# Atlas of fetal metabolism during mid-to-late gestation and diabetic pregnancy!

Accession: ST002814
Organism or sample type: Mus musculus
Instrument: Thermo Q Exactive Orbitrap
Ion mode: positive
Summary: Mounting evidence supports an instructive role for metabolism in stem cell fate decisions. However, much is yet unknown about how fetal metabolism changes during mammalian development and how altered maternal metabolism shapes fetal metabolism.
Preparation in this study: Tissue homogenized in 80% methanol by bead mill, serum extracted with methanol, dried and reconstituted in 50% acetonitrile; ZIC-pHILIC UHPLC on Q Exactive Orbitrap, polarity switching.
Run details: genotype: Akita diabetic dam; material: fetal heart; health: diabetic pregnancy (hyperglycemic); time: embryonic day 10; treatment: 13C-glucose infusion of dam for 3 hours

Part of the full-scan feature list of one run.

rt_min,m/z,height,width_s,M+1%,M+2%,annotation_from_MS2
1.46,776.2323,7.5e5,14,69,-,
1.46,629.1959,7.5e5,11,-,-,
1.46,632.3961,6.4e5,14,-,-,
1.46,724.9663,6.3e5,19,80,-,
1.46,419.3156,5.9e5,33,-,-,
1.46,502.4438,5.9e5,17,-,-,
1.46,554.1767,5.9e5,22,-,-,
1.46,850.2510,5.1e5,8,-,-,
1.46,724.5285,3.3e5,22,-,-,
1.51,502.3165,1.6e8,22,31,16,
1.51,485.2898,2.4e7,22,33,8,C29H41O6+
1.51,918.5773,9.7e6,19,54,23,
1.51,384.7720,7.0e6,19,42,-,
1.51,782.5695,5.9e6,25,45,-,
1.51,758.5694,5.5e6,25,49,-,PC 34:2; C42H80NO8P [M+H]+
1.51,760.5841,3.4e6,28,50,14,
1.51,300.1987,3.2e6,17,44,-,
1.51,806.5692,3.1e6,22,53,-,
1.51,784.5856,3.0e6,25,43,-,
1.51,338.3416,2.6e6,30,24,-,
1.51,808.5850,2.3e6,25,53,-,
1.51,452.3217,2.2e6,22,30,-,
1.51,756.5538,1.9e6,28,51,-,
1.51,786.6007,1.6e6,28,58,28,
1.51,391.2843,1.6e6,22,35,-,
1.51,379.2478,1.5e6,22,-,-,
1.51,599.3908,1.5e6,22,-,-,
1.51,544.3637,1.4e6,19,-,-,
1.51,780.5540,1.4e6,22,38,-,
1.51,467.2791,1.3e6,17,-,-,
1.51,383.7639,9.6e5,19,-,-,
1.51,811.6028,9.4e5,22,-,-,
1.51,149.0954,8.8e5,22,-,-,
1.51,376.3421,8.5e5,53,-,-,
1.51,133.1011,8.5e5,25,-,-,
1.51,834.5996,7.9e5,25,-,-,
1.51,900.5665,7.8e5,25,-,-,
1.51,830.5687,7.7e5,28,50,-,
1.51,706.5362,7.2e5,14,-,-,
1.51,468.2829,6.7e5,14,-,-,
1.51,525.3536,6.1e5,11,-,-,
1.51,336.5676,5.9e5,22,-,-,
1.51,488.3584,5.9e5,25,-,-,
1.51,102.0634,4.8e5,14,-,-,
1.51,458.4203,4.1e5,11,-,-,
1.51,71.0372,4.1e5,11,-,-,
1.51,359.3156,4.1e5,14,-,-,
1.51,86.9514,3.6e5,17,-,-,
1.51,125.5777,3.0e5,11,-,-,
1.55,284.2945,9.4e6,33,21,-,
1.55,566.5682,6.0e6,30,20,-,
1.55,466.1756,5.2e6,22,21,-,
1.55,390.3212,5.1e6,25,20,-,C21H44NO5+
1.55,732.5536,3.4e6,25,38,25,
1.55,619.6135,3.2e6,22,42,-,
1.55,282.4043,3.1e6,33,20,-,
1.55,766.5611,2.6e6,19,53,106,
1.55,282.2921,2.6e6,30,27,-,
1.55,591.5822,2.5e6,25,40,-,
1.55,310.3102,2.2e6,30,21,-,
1.55,399.2508,2.1e6,19,-,-,
1.55,916.5607,1.8e6,22,67,-,
1.55,337.2008,1.7e6,22,-,-,
1.55,247.2420,1.5e6,27,-,-,
1.55,293.1908,1.5e6,25,-,-,
1.55,299.2583,1.3e6,19,-,-,
1.55,450.3793,1.2e6,28,-,-,
1.55,730.5385,1.1e6,22,71,-,
1.55,832.5833,1.0e6,22,42,-,
1.55,282.2208,1.0e6,31,-,-,
1.55,293.6925,9.1e5,19,-,-,
1.55,83.0850,8.4e5,11,-,-,
1.55,585.3755,8.2e5,19,-,-,
1.55,323.3057,6.7e5,22,-,-,
1.55,313.1432,6.3e5,33,-,-,
1.55,704.5215,6.1e5,28,-,-,
1.55,168.1383,5.5e5,25,-,-,
1.55,617.5977,5.3e5,22,-,-,
1.55,386.2088,5.2e5,22,-,-,
1.55,72.0439,4.9e5,14,-,-,
1.55,464.1967,4.7e5,25,-,-,
1.55,474.2333,4.6e5,16,-,-,
1.55,141.1368,3.9e5,25,-,-,
1.55,95.0852,3.9e5,22,-,-,
1.55,118.0653,3.7e5,25,-,-,
1.55,70.8200,3.4e5,27,-,-,
1.60,282.2789,8.2e8,30,20,2,
1.60,563.5510,4.6e8,27,40,8,
1.60,561.5356,1.1e8,25,39,-,
1.60,299.3055,3.8e7,33,19,2,C18H39N2O+
1.60,297.2899,3.2e7,27,21,2,
1.60,265.2526,4.3e6,33,27,-,
1.60,280.2796,2.9e6,25,-,-,
1.60,387.1928,2.4e6,25,23,38,
1.60,280.3109,1.8e6,16,-,-,
1.60,280.2765,1.8e6,25,-,-,
1.60,535.5207,1.8e6,27,51,-,
1.60,70.5690,1.5e6,30,-,-,
1.60,280.3866,1.2e6,25,-,-,
1.60,375.3103,1.2e6,25,-,-,
